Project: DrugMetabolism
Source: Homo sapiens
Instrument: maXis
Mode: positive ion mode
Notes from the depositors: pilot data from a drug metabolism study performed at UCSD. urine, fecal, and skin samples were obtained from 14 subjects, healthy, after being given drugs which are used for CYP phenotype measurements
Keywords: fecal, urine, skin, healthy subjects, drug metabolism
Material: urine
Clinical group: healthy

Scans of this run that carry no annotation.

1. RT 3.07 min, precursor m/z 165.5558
Peak	mz	rel. int.
1	76.006	247
2	84.951	1000
3	100.054	247
4	105.029	315
5	123.996	329
6	125.052	329
7	126.059	384
8	127.053	493
9	138.061	411
10	143.994	233
11	147.038	411
12	148.073	397
13	149.022	260
14	155.055	589
15	157.043	438
16	162.012	247

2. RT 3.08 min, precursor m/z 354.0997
Peak	mz	rel. int.
1	86.092	20
2	90.989	23
3	112.068	26
4	133.067	18
5	147.039	30
6	152.090	22
7	161.068	24
8	171.043	32
9	189.051	415
10	190.056	59
11	215.094	17
12	215.153	17
13	224.019	18
14	233.078	35
15	234.978	16
16	246.899	27
17	246.962	22
18	269.009	57
19	271.011	23
20	273.137	29
21	274.142	770
22	275.146	223
23	276.799	17
24	282.918	20
25	287.103	18
26	302.861	19
27	312.926	20
28	327.976	20
29	338.094	22
30	354.101	1000

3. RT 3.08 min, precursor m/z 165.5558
Peak	mz	rel. int.
1	84.952	837
2	85.034	1000
3	125.980	837
4	156.951	628
5	161.997	372

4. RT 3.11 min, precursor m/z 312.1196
Peak	mz	rel. int.
1	85.023	70
2	105.024	26
3	120.879	43
4	122.100	29
5	124.118	35
6	144.098	84
7	149.053	139
8	149.095	40
9	167.099	37
10	173.134	45
11	182.099	38
12	187.019	53
13	210.125	31
14	227.089	54
15	230.014	57
16	236.099	29
17	236.123	34
18	243.050	23
19	243.075	40
20	244.035	28
21	251.126	81
22	252.116	37
23	253.144	63
24	265.076	25
25	269.077	29
26	270.085	28
27	273.967	41
28	274.163	34
29	275.128	56
30	276.145	50
31	278.147	26
32	279.032	43
33	281.116	43
34	288.990	44
35	310.200	506
36	312.118	1000

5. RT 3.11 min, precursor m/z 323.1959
Peak	mz	rel. int.
1	75.090	84
2	95.029	87
3	141.961	63
4	159.077	108
5	167.912	72
6	199.104	51
7	202.924	48
8	213.123	48
9	213.153	187
10	216.971	69
11	227.061	51
12	227.142	57
13	235.068	66
14	237.086	54
15	242.949	54
16	247.170	48
17	269.118	57
18	276.061	84
19	287.219	196
20	288.871	63
21	289.179	51
22	293.075	81
23	301.114	81
24	321.175	51
25	323.193	1000

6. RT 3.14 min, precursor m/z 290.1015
Peak	mz	rel. int.
1	115.051	37
2	171.043	51
3	173.051	34
4	201.052	1000
5	202.055	203
6	215.136	29
7	272.092	28
8	288.196	161
9	290.102	84

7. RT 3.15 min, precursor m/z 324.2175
Peak	mz	rel. int.
1	75.098	35
2	85.022	19
3	103.036	38
4	113.963	33
5	119.082	72
6	121.097	104
7	131.029	28
8	145.094	31
9	146.008	24
10	146.098	28
11	159.079	29
12	163.111	66
13	171.070	27
14	182.123	26
15	202.134	22
16	207.052	20
17	213.127	19
18	218.949	40
19	221.047	26
20	226.957	22
21	232.930	21
22	236.850	31
23	247.124	24
24	255.116	25
25	262.083	29
26	265.141	80
27	276.104	19
28	278.164	25
29	280.950	32
30	307.264	27
31	322.206	25
32	324.217	1000

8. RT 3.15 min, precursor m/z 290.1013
Peak	mz	rel. int.
1	78.999	41
2	94.027	43
3	115.045	53
4	117.066	43
5	119.074	36
6	135.040	41
7	137.002	28
8	144.050	46
9	153.001	39
10	159.037	41
11	161.126	28
12	161.983	31
13	171.042	105
14	173.057	34
15	187.012	31
16	201.008	36
17	201.051	1000
18	202.025	26
19	202.056	171
20	203.063	31
21	224.113	28
22	226.121	26
23	229.140	36
24	230.161	39
25	235.058	41
26	239.115	72
27	251.006	31
28	267.055	39
29	270.192	53
30	271.226	41
31	274.113	36
32	274.210	48
33	288.198	99

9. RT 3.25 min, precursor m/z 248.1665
Peak	mz	rel. int.
1	83.039	57
2	89.017	27
3	93.064	27
4	95.081	53
5	97.057	46
6	99.073	38
7	111.072	27
8	125.129	84
9	135.110	120
10	149.054	32
11	153.124	327
12	154.118	50
13	170.071	54
14	171.133	131
15	176.889	41
16	178.997	49
17	183.028	41
18	185.090	39
19	189.008	53
20	189.043	23
21	190.843	38
22	211.953	45
23	217.937	47
24	224.109	55
25	230.145	22
26	231.139	1000
27	232.144	76
28	236.095	38
29	248.168	158

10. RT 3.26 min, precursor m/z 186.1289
Peak	mz	rel. int.
1	79.014	65
2	84.046	65
3	85.093	94
4	89.035	56
5	93.031	88
6	102.968	62
7	105.029	82
8	107.050	109
9	107.080	65
10	127.089	374
11	128.086	88
12	130.093	71
13	142.055	71
14	144.991	159
15	145.099	485
16	163.111	1000
17	164.115	68
18	174.982	112
19	175.074	76
20	181.010	53
21	181.123	612
22	181.944	106
23	186.130	153

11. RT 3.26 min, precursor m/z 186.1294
Peak	mz	rel. int.
1	75.020	65
2	109.065	100
3	114.954	43
4	123.111	76
5	125.963	65
6	127.089	192
7	128.089	62
8	135.941	54
9	144.990	49
10	145.105	152
11	163.001	160
12	163.113	1000
13	164.971	62
14	165.116	46
15	181.005	70
16	181.125	236
17	186.133	154

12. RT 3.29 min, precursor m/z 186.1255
Peak	mz	rel. int.
1	76.016	66
2	89.032	69
3	113.037	64
4	116.046	46
5	118.059	39
6	118.932	64
7	121.063	55
8	127.089	188
9	128.948	48
10	143.085	60
11	145.003	43
12	145.102	263
13	146.106	37
14	154.056	53
15	159.970	50
16	162.990	64
17	163.090	101
18	163.111	1000
19	170.049	50
20	179.007	62
21	181.121	89

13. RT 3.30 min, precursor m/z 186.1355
Peak	mz	rel. int.
1	75.023	64
2	79.013	76
3	83.039	76
4	84.952	61
5	95.012	73
6	127.090	157
7	145.097	151
8	161.096	61
9	162.096	47
10	162.901	49
11	163.111	1000
12	164.115	128
13	175.096	105
14	181.104	110
15	181.121	241
16	181.942	70
17	182.123	116

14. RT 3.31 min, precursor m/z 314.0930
Peak	mz	rel. int.
1	105.027	23
2	109.056	23
3	135.077	38
4	147.049	39
5	149.057	882
6	150.054	38
7	154.933	30
8	161.105	38
9	179.026	22
10	213.015	34
11	214.130	26
12	214.975	39
13	215.030	30
14	232.991	37
15	241.111	39
16	253.144	54
17	254.141	32
18	254.910	38
19	255.115	42
20	256.122	36
21	273.051	30
22	280.111	32
23	281.038	41
24	281.118	55
25	295.166	26
26	297.088	28
27	297.186	21
28	312.086	23
29	312.221	74
30	314.096	1000

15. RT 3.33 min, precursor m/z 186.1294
Peak	mz	rel. int.
1	75.019	111
2	83.077	62
3	84.954	67
4	93.032	73
5	117.956	70
6	127.088	153
7	135.080	52
8	139.074	78
9	144.984	62
10	145.098	332
11	157.109	75
12	161.954	70
13	163.111	1000
14	164.115	75
15	166.118	47
16	169.961	78
17	181.116	91
18	186.129	192

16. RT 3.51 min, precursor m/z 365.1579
Peak	mz	rel. int.
1	88.032	199
2	95.078	164
3	116.994	123
4	117.066	123
5	159.114	137
6	161.129	1000
7	196.953	164
8	203.105	178
9	213.127	171
10	230.839	178
11	230.856	171
12	232.896	144
13	244.923	212
14	266.035	185
15	284.887	123
16	287.033	158
17	299.946	199
18	306.902	144
19	308.903	110
20	316.961	315
21	320.940	281
22	323.125	116
23	324.044	247
24	324.143	137
25	342.842	110
26	345.157	110
27	346.854	116

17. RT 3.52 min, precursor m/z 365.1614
Peak	mz	rel. int.
1	159.025	365
2	160.920	230
3	161.131	1000
4	181.074	392
5	192.006	324
6	201.018	324
7	256.054	459
8	256.897	284
9	263.007	324
10	285.152	324
11	301.079	392
12	322.186	297
13	323.182	243
14	324.152	297
15	339.217	297

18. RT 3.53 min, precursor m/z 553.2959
Peak	mz	rel. int.
1	80.943	81
2	85.022	61
3	122.013	61
4	130.081	67
5	131.086	44
6	183.051	58
7	191.096	78
8	209.977	86
9	212.157	64
10	228.031	72
11	274.104	69
12	318.842	56
13	325.170	50
14	331.193	94
15	360.284	53
16	374.232	69
17	382.200	58
18	389.090	58
19	393.655	47
20	410.156	56
21	415.970	78
22	421.012	61
23	434.891	47
24	435.891	58
25	440.950	72
26	448.397	78
27	462.045	58
28	466.847	67
29	473.504	69
30	479.087	67
31	507.047	67
32	510.958	50
33	515.227	58
34	519.343	53
35	532.018	61
36	553.292	1000

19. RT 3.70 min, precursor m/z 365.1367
Peak	mz	rel. int.
1	118.988	65
2	237.101	43
3	243.103	46
4	247.144	48
5	291.051	62
6	294.969	56
7	301.846	48
8	322.884	97
9	322.959	83
10	329.068	48
11	343.864	48
12	365.134	1000

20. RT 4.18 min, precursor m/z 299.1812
Peak	mz	rel. int.
1	135.076	49
2	193.053	60
3	208.953	43
4	220.879	31
5	222.090	31
6	240.274	54
7	241.137	45
8	247.950	41
9	255.130	47
10	284.130	45
11	296.004	37
12	299.182	1000

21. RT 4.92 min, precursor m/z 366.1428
Peak	mz	rel. int.
1	80.936	500
2	164.918	750
3	176.996	583
4	243.057	639
5	243.099	750
6	272.915	500
7	323.151	639
8	325.088	445
9	347.939	861
10	349.217	1000
11	358.830	472

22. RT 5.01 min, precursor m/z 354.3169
Peak	mz	rel. int.
1	75.019	98
2	76.997	190
3	82.936	79
4	89.034	79
5	112.114	105
6	113.129	95
7	127.092	85
8	131.083	105
9	149.091	59
10	165.084	95
11	167.174	89
12	203.025	85
13	258.978	59
14	283.152	62
15	284.936	131
16	297.043	59
17	306.141	79
18	313.293	269
19	314.293	154
20	317.287	52
21	329.197	59
22	331.303	1000
23	331.869	89
24	331.929	69
25	332.305	190
26	333.303	62
27	349.319	52
28	354.316	561

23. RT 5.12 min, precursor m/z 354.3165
Peak	mz	rel. int.
1	75.022	75
2	76.998	57
3	95.009	45
4	101.039	47
5	111.123	60
6	117.068	65
7	125.071	45
8	125.119	67
9	127.089	67
10	131.084	87
11	139.068	55
12	145.100	57
13	147.076	45
14	177.132	52
15	182.070	72
16	234.877	60
17	251.277	57
18	291.868	62
19	295.256	50
20	295.274	52
21	296.278	47
22	313.291	353
23	314.300	85
24	331.304	1000
25	332.305	219
26	333.298	65
27	333.320	75
28	338.343	45
29	339.270	55
30	349.317	60
31	350.324	62
32	351.326	45
33	352.203	40
34	352.247	45
35	354.312	430

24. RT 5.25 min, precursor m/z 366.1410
Peak	mz	rel. int.
1	176.999	99
2	178.990	127
3	188.981	133
4	227.067	127
5	270.945	88
6	283.152	111
7	284.022	166
8	306.202	94
9	306.958	94
10	307.148	111
11	309.140	122
12	366.138	1000

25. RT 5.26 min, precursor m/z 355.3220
Peak	mz	rel. int.
1	75.021	66
2	77.000	121
3	95.013	66
4	103.060	88
5	105.026	58
6	131.081	121
7	132.093	83
8	139.085	72
9	147.080	61
10	167.134	63
11	173.072	66
12	179.017	58
13	198.144	74
14	233.206	66
15	234.991	52
16	239.118	77
17	251.197	58
18	251.261	74
19	252.142	47
20	275.237	50
21	295.281	88
22	298.930	83
23	311.261	58
24	313.295	138
25	314.290	61
26	324.074	66
27	330.199	52
28	331.301	1000
29	332.308	298
30	333.307	66
31	349.306	130
32	351.045	66
33	353.286	61
34	353.328	47
35	355.321	328

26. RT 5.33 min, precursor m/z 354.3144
Peak	mz	rel. int.
1	93.032	58
2	101.035	66
3	111.110	63
4	113.072	61
5	117.068	93
6	121.028	77
7	121.062	48
8	127.092	50
9	130.075	74
10	131.085	90
11	135.078	53
12	147.079	357
13	149.096	61
14	155.101	63
15	161.092	77
16	173.132	53
17	179.165	63
18	186.114	58
19	209.075	71
20	223.121	48
21	227.140	58
22	227.200	61
23	257.060	48
24	272.091	90
25	291.849	53
26	295.270	95
27	296.277	56
28	313.250	63
29	313.289	217
30	315.189	66
31	331.301	1000
32	332.299	119
33	332.874	66
34	339.966	50
35	350.318	69
36	352.175	50

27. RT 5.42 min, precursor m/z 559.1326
Peak	mz	rel. int.
1	80.944	15
2	98.053	14
3	138.907	20
4	191.115	36
5	223.061	19
6	248.979	16
7	249.006	20
8	265.043	17
9	267.011	23
10	287.010	27
11	297.081	18
12	298.083	14
13	299.085	18
14	300.058	50
15	308.369	24
16	337.105	35
17	349.194	16
18	353.939	20
19	355.074	19
20	356.066	38
21	357.071	14
22	361.025	14
23	365.029	14
24	371.101	19
25	372.110	21
26	373.102	47
27	374.151	21
28	375.101	14
29	376.095	14
30	473.845	15
31	480.076	29
32	495.176	16
33	521.006	14
34	537.041	22
35	538.651	18
36	559.131	1000

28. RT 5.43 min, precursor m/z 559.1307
Peak	mz	rel. int.
1	164.935	17
2	205.011	9
3	209.006	16
4	215.956	13
5	223.064	20
6	224.067	12
7	225.053	25
8	270.973	11
9	286.011	16
10	299.064	17
11	300.060	10
12	301.062	49
13	303.049	12
14	337.109	17
15	357.055	18
16	357.074	22
17	358.066	47
18	359.047	14
19	361.038	12
20	362.794	10
21	371.106	13
22	373.058	10
23	373.102	79
24	374.098	18
25	389.060	10
26	413.357	12
27	419.962	21
28	423.001	11
29	465.915	15
30	502.257	14
31	506.108	11
32	522.896	13
33	559.129	1000

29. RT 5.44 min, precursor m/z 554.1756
Peak	mz	rel. int.
1	207.032	160
2	223.062	734
3	224.060	154
4	225.038	144
5	225.060	117
6	226.039	127
7	227.005	79
8	267.006	89
9	268.972	65
10	281.052	163
11	285.009	258
12	288.020	54
13	297.082	355
14	298.080	103
15	299.059	363
16	300.060	187
17	355.070	878
18	356.072	263
19	357.042	65
20	357.070	219
21	358.070	106
22	371.102	1000
23	371.368	65
24	372.102	580
25	373.096	135
26	373.121	95
27	375.089	108
28	396.814	60
29	407.990	65
30	429.084	79
31	444.995	62
32	519.151	68
33	550.624	60
34	550.665	89
35	551.632	667
36	552.644	81

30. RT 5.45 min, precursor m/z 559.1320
Peak	mz	rel. int.
1	171.005	26
2	222.947	23
3	223.058	23
4	224.087	33
5	225.055	64
6	231.115	24
7	238.049	24
8	241.160	22
9	266.987	22
10	284.056	24
11	299.059	50
12	299.083	41
13	326.033	24
14	328.985	38
15	337.105	62
16	344.787	22
17	355.070	60
18	357.065	56
19	358.967	27
20	361.029	23
21	371.112	51
22	372.098	96
23	373.103	24
24	375.101	34
25	375.669	27
26	416.964	22
27	425.976	42
28	438.732	23
29	448.107	30
30	460.108	33
31	472.229	24
32	516.145	24
33	549.333	28
34	556.296	42
35	556.357	24
36	559.130	1000

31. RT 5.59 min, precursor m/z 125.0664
Peak	mz	rel. int.
1	115.929	1000
2	115.950	322
3	115.963	525

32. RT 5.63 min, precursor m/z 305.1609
Peak	mz	rel. int.
1	200.876	67
2	203.879	94
3	209.874	70
4	234.893	130
5	242.878	70
6	252.905	64
7	280.872	60
8	282.968	60
9	287.167	57
10	303.131	187
11	305.160	1000

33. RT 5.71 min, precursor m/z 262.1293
Peak	mz	rel. int.
1	75.936	865
2	174.018	703
3	233.902	1000
4	249.892	595

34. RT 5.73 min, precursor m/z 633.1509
Peak	mz	rel. int.
1	198.924	16
2	207.033	16
3	223.064	56
4	224.066	40
5	225.054	45
6	266.974	15
7	281.059	14
8	283.033	32
9	283.850	15
10	286.014	17
11	288.008	20
12	297.084	23
13	299.057	32
14	299.084	25
15	300.040	24
16	337.098	21
17	338.122	17
18	355.070	68
19	356.068	42
20	356.110	19
21	357.069	91
22	358.066	19
23	359.068	19
24	361.023	22
25	371.095	40
26	372.102	54
27	373.053	15
28	373.098	75
29	433.075	24
30	446.127	15
31	448.128	15
32	463.123	18
33	466.035	23
34	586.967	14
35	631.115	15
36	633.150	1000

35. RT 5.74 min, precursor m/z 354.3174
Peak	mz	rel. int.
1	76.996	55
2	99.056	58
3	103.061	61
4	113.070	83
5	115.058	80
6	117.075	50
7	118.070	52
8	129.069	61
9	139.091	44
10	139.146	63
11	149.095	113
12	162.009	77
13	167.181	52
14	173.131	85
15	195.214	61
16	203.053	80
17	239.086	55
18	249.186	72
19	269.018	72
20	285.010	96
21	293.072	72
22	295.284	121
23	313.288	218
24	330.301	69
25	331.306	1000
26	332.305	405
27	332.343	50
28	332.798	50
29	339.897	52
30	349.315	116
31	354.318	328

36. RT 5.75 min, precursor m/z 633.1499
Peak	mz	rel. int.
1	167.049	18
2	210.012	11
3	223.061	46
4	224.069	14
5	225.048	26
6	259.182	15
7	283.030	18
8	287.007	14
9	299.066	21
10	300.066	13
11	302.057	14
12	304.019	15
13	317.092	11
14	338.110	11
15	343.021	14
16	355.071	46
17	356.070	21
18	357.059	61
19	358.069	25
20	361.021	18
21	363.035	11
22	371.102	52
23	372.100	43
24	373.100	111
25	374.101	27
26	375.077	14
27	431.099	19
28	446.130	12
29	447.122	29
30	449.113	23
31	529.464	13
32	573.011	11
33	619.504	11
34	631.409	11
35	631.447	14
36	633.149	1000

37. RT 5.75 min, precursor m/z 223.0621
Peak	mz	rel. int.
1	113.105	316
2	156.965	173
3	157.979	245
4	200.972	510
5	207.031	918
6	209.022	224
7	221.191	265
8	223.061	1000

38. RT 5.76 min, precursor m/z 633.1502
Peak	mz	rel. int.
1	154.063	47
2	181.078	43
3	224.068	84
4	225.050	116
5	229.021	45
6	250.985	47
7	253.003	51
8	284.044	51
9	299.062	47
10	301.057	68
11	310.327	54
12	316.807	45
13	317.764	53
14	322.238	49
15	341.799	51
16	355.070	60
17	357.067	83
18	358.068	39
19	361.007	45
20	361.038	47
21	361.066	47
22	363.170	49
23	371.106	92
24	372.085	41
25	372.120	39
26	373.100	139
27	443.301	39
28	446.132	43
29	504.840	41
30	516.244	53
31	553.982	49
32	574.985	38
33	587.979	39
34	599.033	45
35	631.452	58
36	633.154	1000

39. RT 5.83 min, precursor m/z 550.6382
Peak	mz	rel. int.
1	191.906	582
2	235.102	675
3	279.157	512
4	282.289	837
5	298.351	512
6	361.130	395
7	443.254	558
8	459.379	512
9	465.287	418
10	467.235	395
11	481.803	418
12	493.998	442
13	496.257	418
14	525.243	675
15	525.565	698
16	528.434	1000
17	531.345	512
18	548.661	442

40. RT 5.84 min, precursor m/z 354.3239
Peak	mz	rel. int.
1	75.010	54
2	75.027	50
3	76.997	171
4	83.012	40
5	95.010	75
6	101.031	54
7	104.055	59
8	111.107	40
9	113.072	50
10	117.068	77
11	131.082	79
12	132.075	52
13	147.079	176
14	149.095	77
15	176.881	40
16	187.152	36
17	199.870	40
18	207.208	44
19	209.092	65
20	262.855	52
21	268.974	40
22	271.113	54
23	298.954	44
24	311.271	54
25	313.292	408
26	315.306	46
27	317.175	40
28	320.812	46
29	331.300	1000
30	331.981	36
31	332.304	274
32	349.309	88
33	350.321	38
34	352.286	44
35	352.364	46
36	354.319	726
